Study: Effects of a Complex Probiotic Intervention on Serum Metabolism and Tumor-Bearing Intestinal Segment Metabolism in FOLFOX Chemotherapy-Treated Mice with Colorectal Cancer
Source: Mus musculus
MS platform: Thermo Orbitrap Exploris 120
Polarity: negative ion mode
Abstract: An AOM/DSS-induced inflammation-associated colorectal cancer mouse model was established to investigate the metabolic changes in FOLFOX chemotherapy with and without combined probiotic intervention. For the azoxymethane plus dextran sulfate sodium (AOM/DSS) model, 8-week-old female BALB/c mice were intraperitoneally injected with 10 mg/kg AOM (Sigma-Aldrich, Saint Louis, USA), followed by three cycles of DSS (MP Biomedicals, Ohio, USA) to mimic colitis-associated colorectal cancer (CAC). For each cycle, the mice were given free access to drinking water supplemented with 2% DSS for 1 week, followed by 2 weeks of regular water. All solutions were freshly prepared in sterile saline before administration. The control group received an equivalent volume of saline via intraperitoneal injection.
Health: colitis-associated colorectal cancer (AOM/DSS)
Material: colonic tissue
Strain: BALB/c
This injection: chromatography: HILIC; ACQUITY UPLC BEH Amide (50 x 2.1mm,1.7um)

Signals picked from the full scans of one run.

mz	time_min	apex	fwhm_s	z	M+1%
248.034	1.09	1.8e5	29	-	-
97.004	1.09	1.7e5	25	-	-
245.092	1.09	1.6e5	3	-	-
840.529	1.09	1.4e5	4	-	-
494.288	1.09	1.3e5	11	-	-
126.987	1.09	1.3e5	5	-	-
261.054	1.09	1.2e5	4	-	-
272.033	1.09	1.2e5	3	-	-
226.976	1.09	1.2e5	6	-	-
182.003	1.09	1.2e5	10	-	-
296.053	1.09	1.2e5	4	-	-
406.206	1.09	9.7e4	3	-	-
245.006	1.09	9.3e4	3	-	-
425.244	1.10	2.0e5	3	-	-
766.511	1.10	1.9e5	7	1	52
842.543	1.10	1.7e5	7	-	-
768.528	1.10	1.6e5	11	-	-
124.983	1.10	1.5e5	5	-	-
116.003	1.10	1.3e5	3	-	-
162.842	1.10	1.0e5	3	-	-
367.044	1.11	1.1e6	4	-	-
369.060	1.11	4.4e5	4	-	-
146.866	1.11	2.8e5	7	-	-
303.081	1.11	2.2e5	4	-	-
364.044	1.11	1.5e5	3	-	-
780.565	1.11	1.2e5	3	-	-
724.523	1.11	1.1e5	7	-	-
200.056	1.12	9.2e5	5	-	-
281.014	1.12	4.2e5	5	-	-
110.024	1.12	3.2e5	4	-	-
523.107	1.12	2.7e5	3	-	-
1048.018	1.12	2.5e5	7	-	-
152.035	1.12	2.5e5	5	-	-
281.008	1.12	1.8e5	5	-	-
153.868	1.12	1.5e5	44	-	-
148.863	1.12	9.4e4	3	-	-
1035.011	1.13	1.8e5	10	-	-
942.677	1.13	1.8e5	6	3	227
517.987	1.13	1.6e5	5	-	-
208.997	1.13	1.3e5	8	-	-
155.865	1.13	1.3e5	7	-	-
692.002	1.13	1.2e5	5	-	-
982.336	1.13	1.0e5	7	3	241
980.010	1.14	3.4e5	11	-	-
834.008	1.14	3.1e5	3	1	71
641.661	1.14	2.5e5	5	-	-
927.008	1.14	2.5e5	8	-	-
838.332	1.14	2.4e5	3	3	199
1056.007	1.14	2.3e5	3	1	45
330.479	1.14	2.2e5	7	-	-
840.666	1.14	2.2e5	9	3	104
871.341	1.14	2.0e5	10	-	-
944.675	1.14	2.0e5	9	-	-
354.984	1.14	2.0e5	7	-	-
498.988	1.14	2.0e5	6	-	-
1054.676	1.14	1.8e5	10	3	136
800.670	1.14	1.8e5	3	-	-
997.012	1.14	1.6e5	4	-	-
782.004	1.14	1.6e5	3	3	141
1060.024	1.14	1.6e5	5	1	92
729.335	1.14	1.5e5	4	-	-
660.660	1.14	1.5e5	3	-	-
876.001	1.14	1.4e5	7	-	-
675.000	1.14	1.3e5	3	-	-
870.677	1.14	1.3e5	4	-	-
929.005	1.14	1.3e5	3	-	-
596.494	1.14	1.2e5	4	-	-
315.209	1.14	1.1e5	7	-	-
140.975	1.15	1.0e6	6	-	-
142.972	1.15	1.0e6	6	-	-
838.003	1.15	9.5e5	11	1	60
195.975	1.15	9.1e5	6	-	-
70.946	1.15	9.1e5	11	-	-
836.006	1.15	7.6e5	10	1	63
944.009	1.15	7.2e5	6	1	64
87.972	1.15	7.0e5	5	-	-
193.978	1.15	6.6e5	6	-	-
72.943	1.15	6.5e5	11	-	-
694.664	1.15	6.2e5	5	1	17
695.330	1.15	5.9e5	5	-	-
693.998	1.15	5.7e5	5	1	21
197.972	1.15	4.3e5	6	-	-
945.507	1.15	4.3e5	9	2	129
89.969	1.15	4.0e5	7	-	-
1016.011	1.15	3.9e5	7	1	38
144.969	1.15	3.8e5	7	-	-
872.007	1.15	3.7e5	4	-	-
693.333	1.15	3.6e5	5	-	-
785.000	1.15	3.5e5	5	1	26
872.673	1.15	3.4e5	5	-	-
874.004	1.15	3.2e5	10	-	-
97.965	1.15	3.1e5	6	-	-
462.987	1.15	3.0e5	5	-	-
329.481	1.15	3.0e5	5	-	-
874.670	1.15	2.9e5	5	-	-
802.002	1.15	2.8e5	8	-	-
697.327	1.15	2.7e5	5	-	-
356.981	1.15	2.6e5	5	-	-
925.676	1.15	2.5e5	11	-	-
328.482	1.15	2.5e5	5	-	-
947.004	1.15	2.5e5	10	1	67
978.014	1.15	2.4e5	5	-	-
498.323	1.15	2.4e5	7	-	-
942.012	1.15	2.4e5	10	-	-
731.997	1.15	2.3e5	6	-	-
784.335	1.15	2.2e5	10	-	-
802.668	1.15	2.1e5	7	-	-
801.337	1.15	2.1e5	9	-	-
659.329	1.15	2.1e5	3	-	-
1048.686	1.15	2.0e5	9	3	153
301.981	1.15	2.0e5	5	-	-
464.985	1.15	2.0e5	7	-	-
676.996	1.15	1.9e5	5	-	-
463.986	1.15	1.9e5	5	-	-
640.995	1.15	1.9e5	4	-	-
409.984	1.15	1.9e5	5	-	-
355.983	1.15	1.9e5	5	-	-
697.993	1.15	1.9e5	5	-	-
640.330	1.15	1.9e5	5	-	-
658.664	1.15	1.9e5	4	-	-
1107.013	1.15	1.7e5	11	-	-
1012.013	1.15	1.7e5	4	-	-
622.995	1.15	1.7e5	5	-	-
945.341	1.15	1.7e5	9	-	-
926.341	1.15	1.6e5	5	-	-
834.674	1.15	1.6e5	8	3	132
803.334	1.15	1.6e5	7	-	-
303.978	1.15	1.6e5	5	-	-
551.991	1.15	1.6e5	5	-	-
928.339	1.15	1.6e5	9	-	-
551.325	1.15	1.6e5	5	-	-
785.666	1.15	1.6e5	9	-	-
74.940	1.15	1.5e5	6	-	-
1051.515	1.15	1.5e5	7	-	-
819.002	1.15	1.5e5	7	-	-
642.328	1.15	1.5e5	5	-	-
803.999	1.15	1.4e5	7	-	-
516.656	1.15	1.4e5	4	-	-
248.979	1.15	1.4e5	4	-	-
489.489	1.15	1.4e5	5	-	-
106.922	1.15	1.4e5	3	-	-
765.336	1.15	1.3e5	6	-	-
490.487	1.15	1.3e5	5	-	-
1018.675	1.15	1.3e5	9	-	-
357.979	1.15	1.2e5	5	-	-
786.330	1.15	1.2e5	4	-	-
250.976	1.15	1.2e5	3	-	-
676.331	1.15	1.2e5	5	-	-
460.990	1.15	1.2e5	3	-	-
1061.358	1.15	1.1e5	3	-	-
675.665	1.15	1.1e5	3	-	-
436.486	1.15	1.0e5	3	-	-
488.491	1.15	1.0e5	3	-	-
496.991	1.15	1.0e5	5	-	-
1052.012	1.16	6.6e5	11	1	63
836.671	1.16	5.2e5	6	3	91
1050.014	1.16	5.1e5	11	1	90
980.676	1.16	4.3e5	10	1	29
1050.681	1.16	4.0e5	9	3	114
979.345	1.16	3.9e5	10	1	46
692.667	1.16	3.3e5	7	-	-
783.668	1.16	2.8e5	11	-	-
783.002	1.16	2.8e5	5	1	64
978.680	1.16	2.8e5	10	1	39
977.347	1.16	2.7e5	5	-	-
873.340	1.16	2.7e5	5	-	-
123.949	1.16	2.6e5	5	-	-
515.990	1.16	2.3e5	7	-	-
497.657	1.16	2.2e5	5	-	-
730.000	1.16	2.1e5	9	-	-
499.654	1.16	2.0e5	8	-	-
125.946	1.16	1.9e5	9	-	-
623.994	1.16	1.8e5	4	-	-
875.335	1.16	1.7e5	5	-	-
657.997	1.16	1.7e5	5	-	-
841.997	1.16	1.7e5	10	-	-
606.325	1.16	1.6e5	5	-	-
677.662	1.16	1.6e5	6	-	-
730.665	1.16	1.6e5	3	-	-
766.000	1.16	1.5e5	7	-	-
621.996	1.16	1.5e5	3	-	-
766.668	1.16	1.5e5	8	-	-
800.006	1.16	1.4e5	5	-	-
1104.018	1.16	1.4e5	4	-	-
941.015	1.16	1.3e5	5	-	-
108.919	1.16	1.3e5	5	-	-
918.507	1.16	1.3e5	5	2	107
461.989	1.16	1.2e5	4	-	-
661.326	1.16	1.1e5	4	-	-
1052.678	1.18	3.5e5	11	1	33
982.007	1.18	2.9e5	11	-	-
836.505	1.18	2.8e5	10	-	-
1014.682	1.18	2.3e5	10	-	-
838.503	1.19	2.6e5	10	-	-
1034.346	1.19	1.6e5	10	-	-
1079.017	1.20	1.5e5	9	-	-
1105.517	1.20	1.5e5	7	-	-
1080.514	1.20	1.4e5	8	-	-
946.258	1.20	1.3e5	5	-	-
1031.684	1.20	1.1e5	9	-	-
1016.677	1.21	3.2e5	9	-	-
1033.014	1.21	2.2e5	9	-	-
1014.014	1.21	2.2e5	10	-	-
944.260	1.21	1.5e5	9	-	-
838.251	1.21	1.2e5	7	-	-
244.058	1.21	1.1e5	5	-	-
1049.351	1.22	2.5e5	11	-	-
1017.342	1.22	2.3e5	9	-	-
1032.346	1.22	2.2e5	9	-	-
270.074	1.22	2.1e5	9	-	-
1018.771	1.22	1.9e5	7	-	-
925.014	1.22	1.8e5	7	-	-
1010.765	1.22	1.4e5	8	-	-
134.047	1.22	1.4e5	3	-	-
245.077	1.22	1.2e5	3	-	-
369.226	1.23	1.2e6	8	-	-
229.011	1.23	8.6e5	9	-	-
340.079	1.23	6.9e5	10	-	-
479.276	1.23	6.2e5	14	1	30
410.085	1.23	6.2e5	6	-	-
279.011	1.23	5.2e5	5	-	-
199.001	1.23	4.9e5	9	-	-
198.017	1.23	4.7e5	8	-	-
259.021	1.23	4.5e5	7	-	-
527.322	1.23	4.0e5	4	-	-
211.108	1.23	3.9e5	10	-	-
159.040	1.23	3.4e5	10	-	-
243.008	1.23	3.4e5	10	-	-
944.508	1.23	3.3e5	9	-	-
277.013	1.23	3.3e5	6	-	-
329.151	1.23	3.2e5	7	-	-
208.001	1.23	2.8e5	7	-	-
199.037	1.23	2.5e5	8	-	-
166.007	1.23	2.5e5	5	-	-
413.244	1.23	2.3e5	10	-	-
243.027	1.23	2.2e5	5	-	-
931.257	1.23	2.1e5	5	-	-
266.043	1.23	2.1e5	9	-	-
1012.264	1.23	2.0e5	5	-	-
236.104	1.23	1.8e5	4	-	-
200.998	1.23	1.7e5	6	-	-
172.024	1.23	1.7e5	7	-	-
228.977	1.23	1.7e5	9	-	-
261.018	1.23	1.7e5	7	-	-
1103.522	1.23	1.7e5	7	-	-
200.014	1.23	1.7e5	5	-	-
229.064	1.23	1.6e5	9	-	-
335.222	1.23	1.5e5	3	-	-
245.092	1.23	1.5e5	9	-	-
238.048	1.23	1.4e5	4	-	-
351.216	1.23	1.4e5	4	-	-
92.025	1.24	1.2e6	5	-	-
172.004	1.24	9.5e5	6	-	-
241.011	1.24	9.5e5	10	-	-
103.003	1.24	6.1e5	9	-	-
174.001	1.24	3.3e5	6	-	-
211.000	1.24	2.9e5	31	-	-
1033.679	1.24	2.4e5	9	-	-
215.031	1.24	2.2e5	12	-	-
231.008	1.24	2.2e5	7	-	-
839.501	1.24	2.2e5	9	-	-
1077.516	1.24	1.8e5	9	1	100
164.839	1.24	1.7e5	13	-	-
309.086	1.24	1.6e5	7	-	-
254.067	1.24	1.6e5	11	-	-
1035.679	1.24	1.5e5	9	-	-
943.263	1.24	1.1e5	5	-	-
293.175	1.25	1.1e6	43	1	27
943.509	1.25	3.0e5	9	-	-
1053.342	1.25	2.9e5	10	-	-
333.206	1.25	2.5e5	7	-	-
317.224	1.25	2.2e5	11	-	-
123.979	1.25	2.0e5	11	-	-
180.990	1.25	2.0e5	9	-	-
1013.349	1.25	1.8e5	11	-	-
303.012	1.25	1.7e5	11	-	-
172.994	1.25	1.7e5	5	-	-
1064.766	1.25	1.7e5	7	-	-
981.008	1.25	1.6e5	11	-	-
197.021	1.25	1.4e5	3	-	-
174.964	1.25	1.1e5	3	-	-
331.148	1.25	9.9e4	5	-	-
341.205	1.25	9.6e4	6	-	-
221.154	1.25	9.1e4	4	-	-
167.016	1.26	3.2e5	3	-	-
295.069	1.26	1.7e5	7	-	-
198.953	1.26	1.3e5	5	-	-
220.970	1.26	1.3e5	7	-	-
1105.017	1.27	2.2e5	10	-	-
223.976	1.27	2.1e5	5	-	-
942.512	1.27	2.0e5	9	-	-
1079.516	1.27	1.8e5	9	-	-
106.980	1.27	1.5e5	4	-	-
236.092	1.29	9.0e5	7	-	-
164.997	1.29	4.2e5	3	-	-
339.208	1.29	2.7e5	14	-	-
206.042	1.29	2.1e5	7	-	-
363.208	1.29	1.4e5	6	-	-
197.092	1.29	1.3e5	4	-	-
191.019	1.30	1.2e6	15	-	-
353.232	1.30	1.2e6	7	1	23
277.155	1.30	1.1e6	4	-	-
405.203	1.30	1.1e6	7	1	31
140.986	1.30	8.5e5	13	-	-
96.922	1.30	7.8e5	11	-	-
112.895	1.30	7.1e5	6	-	-
131.071	1.30	7.1e5	3	-	-
154.036	1.30	7.0e5	38	-	-
225.007	1.30	6.1e5	2	-	-
329.189	1.30	5.2e5	8	-	-
820.557	1.30	4.7e5	7	1	75
161.009	1.30	4.4e5	7	-	-
128.892	1.30	3.9e5	9	-	-
321.093	1.30	3.9e5	2	-	-
130.889	1.30	3.8e5	9	-	-
132.900	1.30	3.6e5	11	-	-
144.869	1.30	3.4e5	6	-	-
282.085	1.30	3.4e5	5	-	-
157.908	1.30	2.8e5	9	-	-
370.230	1.30	2.7e5	8	-	-
272.033	1.30	2.2e5	10	-	-
842.543	1.30	2.1e5	5	-	-
82.954	1.30	2.1e5	36	-	-
248.092	1.30	1.9e5	10	-	-
132.886	1.30	1.9e5	10	-	-
477.280	1.30	1.9e5	15	-	-
387.192	1.30	1.8e5	8	-	-
193.024	1.30	1.7e5	29	-	-
231.027	1.30	1.7e5	9	-	-
162.842	1.30	1.6e5	13	-	-
244.022	1.30	1.4e5	10	-	-
245.006	1.30	1.4e5	8	-	-
315.208	1.30	1.3e5	3	-	-
167.834	1.30	1.2e5	13	-	-
226.026	1.30	1.2e5	5	-	-
474.261	1.30	1.0e5	9	-	-
288.921	1.31	1.1e6	7	-	-
304.895	1.31	1.1e6	6	-	-
302.898	1.31	9.4e5	6	-	-
286.924	1.31	9.3e5	7	-	-
189.003	1.31	8.7e5	9	-	-
224.067	1.31	7.9e5	26	-	-
205.028	1.31	7.8e5	19	-	-
794.544	1.31	7.4e5	6	1	48
329.084	1.31	7.2e5	4	-	-
816.529	1.31	7.1e5	5	1	63
266.921	1.31	6.8e5	6	-	-
182.929	1.31	6.3e5	15	-	-
257.067	1.31	6.0e5	8	-	-
183.015	1.31	5.9e5	20	-	-
276.028	1.31	5.6e5	9	-	-
792.528	1.31	5.6e5	7	1	57
268.918	1.31	5.5e5	8	-	-
147.029	1.31	5.1e5	41	-	-
844.559	1.31	5.1e5	7	1	64
320.869	1.31	5.1e5	6	-	-
497.286	1.31	4.9e5	21	-	-
282.895	1.31	4.6e5	5	-	-
124.971	1.31	4.6e5	15	-	-
818.538	1.31	4.5e5	6	1	65
267.072	1.31	4.3e5	3	-	-
165.837	1.31	4.2e5	13	-	-
250.947	1.31	4.2e5	8	-	-
163.840	1.31	4.2e5	13	-	-
306.892	1.31	4.0e5	6	-	-
284.892	1.31	3.8e5	5	-	-
722.510	1.31	3.4e5	12	1	52
597.302	1.31	3.4e5	4	-	-
290.918	1.31	3.3e5	7	-	-
248.034	1.31	3.3e5	8	-	-
322.068	1.31	3.3e5	2	-	-
168.857	1.31	3.1e5	9	-	-
432.222	1.31	2.9e5	9	-	-
166.860	1.31	2.9e5	9	-	-
252.945	1.31	2.8e5	11	-	-
244.939	1.31	2.5e5	4	-	-
96.969	1.31	2.5e5	16	-	-
261.054	1.31	2.4e5	23	-	-
748.525	1.31	2.4e5	11	-	-
746.511	1.31	2.3e5	13	-	-
338.042	1.31	2.2e5	3	-	-
194.056	1.31	1.9e5	53	-	-
768.528	1.31	1.9e5	9	-	-
636.927	1.31	1.8e5	5	-	-
180.077	1.31	1.6e5	7	-	-
184.831	1.31	1.6e5	5	-	-
620.953	1.31	1.6e5	7	-	-
153.981	1.31	1.5e5	27	-	-
514.866	1.31	1.4e5	3	-	-
750.541	1.31	1.2e5	16	-	-
208.963	1.32	3.7e5	11	-	-
634.930	1.32	3.1e5	5	-	-
150.886	1.32	3.0e5	7	-	-
329.917	1.32	2.7e5	7	-	-
616.958	1.32	2.4e5	6	-	-
632.933	1.32	2.4e5	5	-	-
569.271	1.32	1.7e5	4	-	-
130.957	1.32	1.6e5	7	-	-
650.903	1.32	1.5e5	5	-	-
240.019	1.32	1.4e5	7	-	-
